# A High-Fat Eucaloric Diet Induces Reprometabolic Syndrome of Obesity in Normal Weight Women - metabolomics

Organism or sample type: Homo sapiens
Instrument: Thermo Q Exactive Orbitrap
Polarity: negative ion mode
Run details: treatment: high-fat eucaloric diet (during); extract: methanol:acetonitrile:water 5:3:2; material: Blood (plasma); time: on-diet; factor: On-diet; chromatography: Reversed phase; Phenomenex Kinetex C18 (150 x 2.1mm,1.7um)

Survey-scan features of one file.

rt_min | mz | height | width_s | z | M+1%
1.97 | 291.164 | 4.1e4 | 5 | - | -
1.98 | 524.279 | 2.9e5 | 14 | - | -
1.98 | 632.319 | 2.0e5 | 4 | - | -
1.98 | 580.326 | 1.3e5 | 5 | - | -
1.98 | 381.232 | 7.2e4 | 2 | - | -
1.98 | 794.935 | 7.0e4 | 7 | - | -
1.98 | 205.107 | 5.7e4 | 3 | - | -
1.98 | 297.120 | 2.1e5 | 5 | - | -
1.98 | 353.217 | 5.9e4 | 3 | - | -
1.98 | 295.086 | 5.1e4 | 4 | - | -
1.98 | 333.208 | 5.0e4 | 2 | - | -
1.98 | 673.482 | 3.6e4 | 2 | - | -
1.99 | 199.133 | 2.2e5 | 4 | - | -
1.99 | 803.564 | 1.9e5 | 17 | - | -
1.99 | 590.347 | 1.6e5 | 6 | 1 | 32
1.99 | 506.289 | 8.5e4 | 6 | - | -
1.99 | 638.368 | 8.4e4 | 15 | - | -
1.99 | 225.113 | 7.7e4 | 9 | - | -
1.99 | 269.176 | 7.4e4 | 11 | - | -
1.99 | 526.315 | 6.3e4 | 4 | - | -
1.99 | 694.394 | 6.2e4 | 9 | - | -
1.99 | 419.230 | 6.2e4 | 4 | - | -
1.99 | 636.262 | 5.5e4 | 3 | - | -
1.99 | 433.263 | 5.3e4 | 11 | - | -
1.99 | 327.218 | 5.3e4 | 11 | - | -
1.99 | 351.221 | 5.0e4 | 2 | - | -
1.99 | 389.237 | 4.6e4 | 4 | - | -
1.99 | 678.399 | 4.4e4 | 3 | - | -
1.99 | 213.149 | 3.0e5 | 9 | - | -
1.99 | 747.567 | 2.7e5 | 13 | 1 | 42
1.99 | 283.192 | 2.6e5 | 7 | - | -
1.99 | 500.279 | 2.0e5 | 11 | 1 | 28
1.99 | 419.248 | 2.0e5 | 8 | 1 | 20
1.99 | 152.034 | 1.8e5 | 2 | - | -
1.99 | 528.310 | 1.8e5 | 10 | 1 | 38
1.99 | 885.551 | 1.6e5 | 11 | 1 | 60
1.99 | 343.071 | 8.8e4 | 6 | - | -
1.99 | 321.211 | 7.3e4 | 2 | - | -
1.99 | 373.242 | 6.8e4 | 11 | - | -
1.99 | 745.551 | 6.6e4 | 14 | - | -
1.99 | 826.525 | 6.3e4 | 5 | - | -
1.99 | 680.379 | 6.0e4 | 7 | - | -
1.99 | 355.249 | 5.9e4 | 7 | - | -
1.99 | 633.322 | 5.5e4 | 4 | - | -
1.99 | 861.550 | 4.7e4 | 12 | - | -
1.99 | 313.166 | 4.4e4 | 8 | - | -
1.99 | 183.175 | 4.3e4 | 3 | - | -
1.99 | 848.508 | 4.3e4 | 6 | - | -
1.99 | 197.118 | 4.1e4 | 3 | - | -
2.00 | 473.283 | 1.7e5 | 3 | - | -
2.00 | 211.127 | 1.0e5 | 10 | - | -
2.00 | 506.325 | 1.0e5 | 12 | - | -
2.00 | 417.232 | 9.7e4 | 12 | - | -
2.00 | 604.363 | 7.3e4 | 6 | - | -
2.00 | 664.383 | 6.0e4 | 14 | - | -
2.00 | 155.045 | 3.7e4 | 3 | - | -
2.00 | 277.145 | 9.9e4 | 3 | - | -
2.00 | 528.275 | 4.9e4 | 5 | - | -
2.01 | 257.176 | 1.9e5 | 3 | - | -
2.01 | 199.170 | 1.1e5 | 4 | - | -
2.02 | 524.148 | 8.7e4 | 8 | - | -
2.02 | 299.198 | 7.9e4 | 2 | - | -
2.02 | 483.246 | 6.6e4 | 8 | - | -
2.02 | 708.410 | 6.4e4 | 10 | - | -
2.02 | 599.321 | 5.6e4 | 5 | - | -
2.02 | 305.180 | 5.4e4 | 7 | - | -
2.02 | 211.133 | 5.0e4 | 9 | - | -
2.02 | 209.118 | 2.4e5 | 10 | - | -
2.02 | 270.208 | 1.8e5 | 3 | - | -
2.02 | 501.111 | 1.2e5 | 14 | 1 | 34
2.02 | 583.257 | 1.2e5 | 2 | - | -
2.02 | 761.582 | 9.0e4 | 20 | - | -
2.02 | 624.352 | 8.8e4 | 9 | - | -
2.02 | 882.527 | 8.1e4 | 12 | - | -
2.02 | 652.384 | 5.7e4 | 11 | - | -
2.02 | 281.140 | 5.3e4 | 5 | - | -
2.02 | 546.282 | 4.9e4 | 3 | - | -
2.02 | 268.192 | 4.8e4 | 5 | - | -
2.02 | 284.195 | 4.5e4 | 3 | - | -
2.02 | 499.127 | 3.5e4 | 3 | - | -
2.03 | 343.213 | 1.3e5 | 4 | - | -
2.03 | 497.129 | 7.8e4 | 6 | - | -
2.03 | 722.426 | 7.5e4 | 15 | - | -
2.03 | 521.119 | 6.3e4 | 7 | - | -
2.03 | 286.087 | 5.8e4 | 5 | - | -
2.03 | 560.299 | 5.3e4 | 3 | - | -
2.03 | 299.259 | 4.1e4 | 3 | - | -
2.03 | 153.091 | 1.5e5 | 3 | - | -
2.03 | 257.133 | 5.6e4 | 8 | - | -
2.04 | 297.047 | 1.9e5 | 3 | - | -
2.04 | 315.058 | 6.2e4 | 1 | - | -
2.04 | 125.096 | 4.2e4 | 2 | - | -
2.04 | 297.207 | 4.0e4 | 3 | - | -
2.04 | 445.138 | 1.9e5 | 12 | - | -
2.04 | 507.157 | 9.1e4 | 7 | - | -
2.04 | 313.121 | 7.3e4 | 2 | - | -
2.04 | 160.935 | 6.2e4 | 18 | - | -
2.04 | 319.195 | 5.6e4 | 6 | - | -
2.04 | 333.211 | 4.4e4 | 2 | - | -
2.05 | 215.165 | 3.4e5 | 8 | 1 | 12
2.05 | 215.051 | 1.7e5 | 2 | - | -
2.06 | 612.332 | 1.2e5 | 5 | 1 | 37
2.06 | 142.019 | 7.6e4 | 20 | - | -
2.06 | 447.276 | 6.0e4 | 2 | - | -
2.06 | 626.348 | 4.4e4 | 3 | - | -
2.06 | 503.109 | 2.5e5 | 11 | - | -
2.06 | 311.118 | 8.5e4 | 7 | - | -
2.06 | 297.280 | 3.7e4 | 3 | - | -
2.07 | 237.150 | 8.3e4 | 3 | - | -
2.07 | 883.534 | 5.8e4 | 6 | - | -
2.07 | 104.952 | 3.5e4 | 2 | - | -
2.07 | 191.107 | 1.2e5 | 9 | - | -
2.07 | 299.187 | 5.9e4 | 4 | - | -
2.07 | 126.030 | 5.4e4 | 5 | - | -
2.08 | 285.066 | 2.0e5 | 2 | - | -
2.08 | 224.027 | 1.3e5 | 2 | - | -
2.08 | 225.025 | 1.2e5 | 2 | - | -
2.08 | 248.961 | 9.4e4 | 15 | - | -
2.08 | 504.110 | 8.6e4 | 11 | - | -
2.08 | 505.106 | 6.3e4 | 6 | - | -
2.08 | 147.117 | 5.7e4 | 1 | - | -
2.08 | 371.226 | 5.5e4 | 14 | - | -
2.08 | 91.021 | 5.3e4 | 1 | - | -
2.08 | 436.283 | 4.9e4 | 4 | - | -
2.08 | 221.067 | 4.7e4 | 6 | - | -
2.08 | 802.561 | 3.5e5 | 17 | - | -
2.08 | 468.191 | 2.2e5 | 8 | - | -
2.08 | 357.247 | 1.2e5 | 15 | - | -
2.08 | 286.203 | 9.7e4 | 2 | - | -
2.08 | 538.316 | 7.5e4 | 7 | - | -
2.08 | 826.561 | 7.5e4 | 16 | - | -
2.08 | 87.839 | 7.3e4 | 10 | - | -
2.08 | 829.580 | 4.4e4 | 6 | - | -
2.08 | 272.187 | 4.3e4 | 2 | - | -
2.09 | 431.177 | 2.4e5 | 5 | 1 | 27
2.09 | 359.263 | 1.8e5 | 8 | - | -
2.09 | 271.192 | 1.5e5 | 3 | - | -
2.09 | 155.107 | 8.6e4 | 6 | - | -
2.09 | 422.258 | 8.4e4 | 8 | - | -
2.09 | 353.209 | 8.3e4 | 4 | - | -
2.09 | 291.161 | 8.0e4 | 3 | - | -
2.09 | 448.168 | 7.4e4 | 6 | - | -
2.09 | 233.155 | 4.5e4 | 2 | - | -
2.09 | 469.266 | 4.0e4 | 1 | - | -
2.10 | 162.953 | 3.5e5 | 2 | - | -
2.10 | 580.362 | 2.4e5 | 10 | - | -
2.10 | 371.139 | 1.1e5 | 8 | - | -
2.10 | 295.192 | 4.5e4 | 2 | - | -
2.11 | 90.008 | 2.2e5 | 2 | - | -
2.11 | 239.165 | 2.0e5 | 4 | - | -
2.11 | 73.028 | 1.6e5 | 39 | - | -
2.11 | 94.003 | 7.5e4 | 3 | - | -
2.11 | 391.234 | 6.7e4 | 8 | - | -
2.11 | 124.058 | 5.7e4 | 2 | - | -
2.11 | 359.119 | 5.4e4 | 5 | - | -
2.11 | 96.055 | 2.9e5 | 3 | - | -
2.11 | 282.208 | 2.8e5 | 5 | 1 | 18
2.11 | 104.024 | 2.7e5 | 3 | - | -
2.11 | 80.024 | 1.9e5 | 3 | - | -
2.11 | 94.040 | 1.4e5 | 4 | - | -
2.11 | 66.008 | 9.5e4 | 2 | - | -
2.11 | 93.044 | 8.7e4 | 4 | - | -
2.11 | 89.013 | 8.5e4 | 3 | - | -
2.11 | 79.029 | 8.0e4 | 2 | - | -
2.11 | 137.071 | 7.2e4 | 2 | - | -
2.11 | 94.028 | 6.3e4 | 4 | - | -
2.11 | 359.245 | 5.5e4 | 9 | - | -
2.11 | 367.198 | 5.3e4 | 7 | - | -
2.11 | 101.034 | 5.3e4 | 3 | - | -
2.11 | 197.191 | 5.1e4 | 3 | - | -
2.11 | 84.019 | 4.8e4 | 2 | - | -
2.12 | 277.145 | 1.5e5 | 3 | - | -
2.12 | 333.209 | 7.1e4 | 4 | - | -
2.12 | 859.533 | 5.4e4 | 6 | - | -
2.12 | 219.103 | 6.6e4 | 2 | - | -
2.13 | 448.174 | 1.5e5 | 2 | - | -
2.13 | 581.366 | 6.9e4 | 8 | - | -
2.13 | 435.242 | 6.8e4 | 13 | - | -
2.13 | 207.139 | 6.7e4 | 2 | - | -
2.13 | 419.284 | 3.3e5 | 9 | 1 | 24
2.13 | 421.263 | 1.8e5 | 15 | - | -
2.13 | 491.144 | 1.4e5 | 11 | - | -
2.13 | 828.577 | 1.1e5 | 20 | 1 | 55
2.13 | 497.168 | 9.3e4 | 9 | - | -
2.13 | 172.051 | 6.7e4 | 3 | - | -
2.13 | 269.116 | 6.6e4 | 2 | - | -
2.14 | 309.208 | 3.1e5 | 3 | 1 | 19
2.14 | 119.034 | 2.8e5 | 19 | - | -
2.14 | 211.134 | 2.7e5 | 2 | - | -
2.14 | 417.268 | 2.2e5 | 13 | 1 | 23
2.14 | 467.252 | 1.2e5 | 11 | - | -
2.14 | 339.236 | 1.0e5 | 19 | - | -
2.14 | 353.184 | 9.8e4 | 8 | - | -
2.14 | 371.066 | 9.4e4 | 2 | - | -
2.14 | 215.093 | 6.0e4 | 3 | - | -
2.14 | 611.330 | 5.1e4 | 3 | - | -
2.15 | 419.152 | 3.3e5 | 12 | 1 | 33
2.15 | 247.134 | 8.6e4 | 6 | - | -
2.15 | 481.266 | 7.4e4 | 8 | - | -
2.15 | 469.193 | 6.1e4 | 8 | - | -
